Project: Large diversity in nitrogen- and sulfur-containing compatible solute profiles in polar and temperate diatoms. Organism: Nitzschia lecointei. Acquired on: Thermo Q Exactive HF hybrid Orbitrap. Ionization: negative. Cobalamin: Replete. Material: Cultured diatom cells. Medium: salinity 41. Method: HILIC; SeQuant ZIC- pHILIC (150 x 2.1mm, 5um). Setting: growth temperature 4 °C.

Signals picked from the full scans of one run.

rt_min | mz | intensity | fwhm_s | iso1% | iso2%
2.80 | 97.040 | 1.8e5 | 4 | - | -
2.80 | 114.019 | 1.8e5 | 30 | - | -
2.80 | 135.067 | 1.7e5 | 4 | - | -
2.80 | 198.078 | 1.6e5 | 4 | - | -
2.81 | 111.055 | 4.1e5 | 4 | - | -
2.81 | 61.027 | 3.3e5 | 15 | - | -
2.81 | 95.024 | 3.0e5 | 7 | - | -
2.81 | 96.008 | 1.7e5 | 44 | - | -
2.83 | 115.039 | 2.0e5 | 34 | - | -
2.83 | 72.992 | 1.5e5 | 32 | - | -
2.85 | 165.019 | 1.6e5 | 42 | - | -
2.85 | 167.057 | 1.3e5 | 16 | - | -
2.85 | 154.087 | 1.2e5 | 10 | - | -
2.85 | 206.163 | 1.1e5 | 6 | - | -
2.88 | 227.476 | 2.0e5 | 30 | - | -
2.88 | 74.993 | 1.7e5 | 31 | - | -
2.89 | 114.935 | 5.9e5 | 19 | - | -
2.89 | 339.905 | 2.4e5 | 22 | - | -
2.91 | 164.035 | 2.0e5 | 46 | - | -
2.91 | 80.916 | 1.5e5 | 5 | - | -
2.91 | 87.019 | 8.3e4 | 7 | - | -
2.92 | 100.985 | 1.6e5 | 41 | - | -
2.92 | 138.019 | 1.2e5 | 17 | - | -
2.94 | 75.008 | 5.1e5 | 28 | - | -
2.94 | 137.035 | 3.6e5 | 9 | - | -
2.94 | 110.975 | 1.4e5 | 21 | - | -
2.96 | 337.907 | 4.9e5 | 72 | - | -
2.96 | 60.869 | 4.9e5 | 9 | - | -
2.96 | 61.027 | 3.3e5 | 5 | - | -
2.96 | 194.076 | 1.2e5 | 8 | - | -
2.96 | 80.011 | 1.1e5 | 11 | - | -
2.96 | 157.012 | 1.0e5 | 13 | - | -
2.99 | 72.008 | 1.9e5 | 34 | - | -
3.02 | 214.080 | 2.3e5 | 12 | - | -
3.02 | 61.011 | 1.6e5 | 13 | - | -
3.02 | 111.055 | 1.2e5 | 17 | - | -
3.02 | 146.024 | 1.1e5 | 15 | - | -
3.03 | 134.046 | 4.0e5 | 7 | - | -
3.03 | 60.979 | 2.5e5 | 25 | - | -
3.06 | 227.479 | 1.7e5 | 6 | - | -
3.06 | 88.003 | 1.3e5 | 13 | - | -
3.08 | 60.980 | 2.4e5 | 10 | - | -
3.08 | 172.957 | 1.1e5 | 14 | - | -
3.09 | 80.916 | 1.7e5 | 35 | - | -
3.11 | 114.935 | 5.9e5 | 15 | - | -
3.11 | 60.869 | 4.9e5 | 7 | - | -
3.11 | 134.046 | 4.7e5 | 28 | - | -
3.11 | 60.957 | 3.2e5 | 27 | - | -
3.11 | 214.081 | 2.6e5 | 15 | - | -
3.11 | 206.163 | 1.4e5 | 17 | - | -
3.16 | 61.027 | 2.6e5 | 13 | - | -
3.16 | 110.035 | 8.3e4 | 6 | - | -
3.17 | 167.931 | 1.9e5 | 27 | - | -
3.17 | 68.013 | 1.6e5 | 22 | - | -
3.17 | 169.098 | 9.9e4 | 9 | - | -
3.20 | 89.023 | 1.3e5 | 10 | - | -
3.22 | 84.008 | 1.6e5 | 35 | - | -
3.23 | 121.040 | 3.1e5 | 21 | - | -
3.23 | 114.019 | 1.5e5 | 9 | - | -
3.26 | 61.027 | 3.2e5 | 17 | - | -
3.26 | 64.000 | 1.4e5 | 17 | - | -
3.28 | 84.950 | 5.0e5 | 24 | - | -
3.28 | 96.976 | 2.3e5 | 99 | - | -
3.29 | 61.036 | 3.0e5 | 66 | - | -
3.31 | 115.003 | 1.1e5 | 10 | - | -
3.31 | 277.145 | 9.6e4 | 14 | - | -
3.32 | 61.002 | 5.9e5 | 4 | - | -
3.32 | 88.039 | 1.2e5 | 44 | - | -
3.34 | 101.023 | 1.0e5 | 6 | - | -
3.34 | 123.901 | 1.0e5 | 6 | - | -
3.35 | 145.051 | 2.2e5 | 8 | - | -
3.35 | 100.985 | 1.6e5 | 27 | - | -
3.37 | 114.935 | 5.8e5 | 14 | - | -
3.39 | 121.051 | 2.3e5 | 13 | - | -
3.39 | 130.040 | 1.9e5 | 6 | - | -
3.39 | 227.475 | 1.9e5 | 16 | - | -
3.39 | 206.163 | 1.3e5 | 12 | - | -
3.39 | 118.040 | 1.3e5 | 6 | - | -
3.39 | 134.035 | 1.2e5 | 6 | - | -
3.42 | 60.869 | 5.3e5 | 27 | - | -
3.42 | 172.957 | 1.1e5 | 16 | - | -
3.43 | 283.637 | 9.8e4 | 16 | - | -
3.45 | 169.098 | 9.9e4 | 7 | - | -
3.46 | 61.027 | 3.3e5 | 18 | - | -
3.48 | 148.952 | 1.4e5 | 6 | - | -
3.48 | 78.918 | 1.4e5 | 10 | - | -
3.49 | 61.017 | 3.9e5 | 7 | - | -
3.49 | 60.980 | 3.2e5 | 24 | - | -
3.49 | 61.005 | 2.8e5 | 9 | - | -
3.49 | 178.027 | 1.0e5 | 7 | - | -
3.49 | 239.140 | 8.6e4 | 13 | - | -
3.49 | 114.019 | 8.1e4 | 6 | - | -
3.51 | 87.008 | 3.7e5 | 51 | - | -
3.52 | 120.056 | 3.1e5 | 3 | - | -
3.52 | 165.078 | 2.4e5 | 23 | - | -
3.52 | 61.998 | 2.2e5 | 19 | - | -
3.55 | 126.904 | 1.6e5 | 20 | - | -
3.55 | 88.003 | 1.3e5 | 23 | - | -
3.55 | 61.010 | 1.2e5 | 8 | - | -
3.55 | 297.153 | 9.2e4 | 6 | - | -
3.60 | 82.029 | 2.5e5 | 17 | - | -
3.60 | 136.051 | 1.8e5 | 17 | - | -
3.62 | 167.057 | 9.6e4 | 14 | - | -
3.63 | 60.973 | 1.5e5 | 11 | - | -
3.66 | 114.935 | 6.1e5 | 8 | - | -
3.66 | 231.944 | 1.6e5 | 23 | - | -
3.66 | 137.940 | 1.2e5 | 8 | - | -
3.68 | 401.900 | 1.0e5 | 6 | - | -
3.69 | 210.950 | 7.0e5 | 30 | - | -
3.69 | 65.013 | 5.2e5 | 13 | - | -
3.69 | 99.019 | 1.7e5 | 11 | - | -
3.69 | 95.024 | 1.6e5 | 14 | - | -
3.69 | 65.997 | 1.4e5 | 12 | - | -
3.72 | 249.977 | 7.0e5 | 453 | - | -
3.72 | 131.035 | 2.3e5 | 9 | - | -
3.72 | 115.920 | 1.8e5 | 28 | - | -
3.72 | 107.024 | 1.4e5 | 8 | - | -
3.72 | 137.035 | 1.1e5 | 6 | - | -
3.74 | 82.040 | 6.4e5 | 6 | - | -
3.74 | 92.024 | 3.8e5 | 9 | - | -
3.74 | 227.475 | 1.9e5 | 13 | - | -
3.74 | 167.057 | 1.5e5 | 8 | - | -
3.75 | 161.913 | 6.5e5 | 21 | - | -
3.75 | 62.984 | 4.6e5 | 20 | - | -
3.75 | 88.003 | 1.4e5 | 8 | - | -
3.75 | 297.153 | 1.3e5 | 7 | - | -
3.79 | 248.894 | 7.3e5 | 20 | - | -
3.79 | 114.935 | 5.8e5 | 4 | - | -
3.79 | 115.039 | 2.7e5 | 28 | - | -
3.79 | 134.035 | 2.1e5 | 17 | - | -
3.79 | 61.978 | 2.0e5 | 21 | - | -
3.79 | 227.471 | 2.0e5 | 82 | - | -
3.80 | 273.077 | 1.6e5 | 30 | - | -
3.82 | 91.029 | 5.8e5 | 8 | - | -
3.82 | 105.045 | 4.0e5 | 6 | - | -
3.82 | 120.056 | 3.9e5 | 7 | - | -
3.82 | 130.040 | 3.4e5 | 11 | - | -
3.82 | 121.051 | 2.9e5 | 8 | - | -
3.82 | 157.051 | 2.9e5 | 8 | - | -
3.82 | 118.040 | 2.1e5 | 6 | - | -
3.82 | 316.922 | 1.4e5 | 15 | - | -
3.83 | 250.892 | 3.4e5 | 21 | - | -
3.83 | 129.055 | 1.3e5 | 16 | - | -
3.83 | 225.926 | 1.2e5 | 20 | - | -
3.83 | 186.905 | 7.1e4 | 5 | - | -
3.85 | 92.024 | 4.1e5 | 6 | - | -
3.85 | 99.019 | 2.0e5 | 17 | - | -
3.85 | 211.952 | 1.2e5 | 35 | - | -
3.88 | 61.115 | 6.0e5 | 24 | - | -
3.88 | 96.008 | 1.6e5 | 52 | - | -
3.91 | 211.946 | 6.9e5 | 32 | - | -
3.93 | 61.036 | 2.8e5 | 11 | - | -
3.93 | 102.055 | 2.5e5 | 14 | - | -
3.94 | 114.935 | 6.7e5 | 17 | - | -
3.94 | 61.007 | 2.2e5 | 18 | - | -
3.94 | 115.075 | 1.9e5 | 48 | - | -
3.94 | 165.019 | 1.4e5 | 19 | - | -
3.96 | 60.974 | 1.5e5 | 10 | - | -
3.96 | 61.010 | 1.4e5 | 8 | - | -
3.97 | 60.869 | 5.9e5 | 22 | - | -
3.99 | 60.957 | 3.5e5 | 19 | - | -
3.99 | 249.055 | 1.8e5 | 35 | - | -
3.99 | 84.008 | 1.6e5 | 78 | - | -
4.02 | 145.051 | 6.0e5 | 7 | - | -
4.02 | 68.013 | 3.6e5 | 7 | - | -
4.02 | 131.035 | 3.3e5 | 8 | - | -
4.02 | 82.029 | 3.3e5 | 8 | - | -
4.02 | 120.056 | 3.2e5 | 9 | - | -
4.02 | 65.997 | 3.0e5 | 14 | - | -
4.02 | 111.055 | 2.5e5 | 8 | - | -
4.02 | 138.066 | 2.1e5 | 12 | - | -
4.02 | 107.024 | 2.1e5 | 7 | - | -
4.02 | 114.019 | 1.9e5 | 17 | - | -
4.02 | 136.051 | 1.8e5 | 12 | - | -
4.02 | 147.067 | 1.7e5 | 11 | - | -
4.02 | 137.940 | 1.2e5 | 12 | - | -
4.04 | 214.080 | 2.5e5 | 16 | - | -
4.05 | 80.916 | 1.5e5 | 29 | - | -
4.07 | 82.040 | 6.6e5 | 8 | - | -
4.07 | 129.055 | 1.4e5 | 11 | - | -
4.08 | 73.028 | 3.8e5 | 32 | - | -
4.10 | 178.081 | 2.8e5 | 12 | - | -
4.11 | 71.013 | 6.1e5 | 58 | - | -
4.11 | 114.935 | 5.7e5 | 12 | - | -
4.11 | 249.970 | 2.3e5 | 321 | - | -
4.13 | 180.090 | 2.6e5 | 32 | - | -
4.14 | 135.097 | 1.4e5 | 22 | - | -
4.14 | 117.928 | 1.2e5 | 9 | - | -
4.19 | 60.957 | 2.4e5 | 9 | - | -
4.21 | 180.094 | 4.3e5 | 35 | - | -
4.25 | 92.024 | 6.0e5 | 8 | - | -
4.25 | 82.029 | 5.2e5 | 6 | - | -
4.25 | 68.013 | 4.9e5 | 8 | - | -
4.25 | 111.055 | 4.6e5 | 7 | - | -
4.25 | 120.056 | 3.8e5 | 7 | - | -
4.25 | 99.019 | 2.7e5 | 5 | - | -
4.27 | 179.958 | 1.2e5 | 21 | - | -
4.28 | 60.869 | 5.9e5 | 15 | - | -
4.28 | 101.023 | 1.1e5 | 10 | - | -
4.30 | 61.036 | 2.9e5 | 6 | - | -
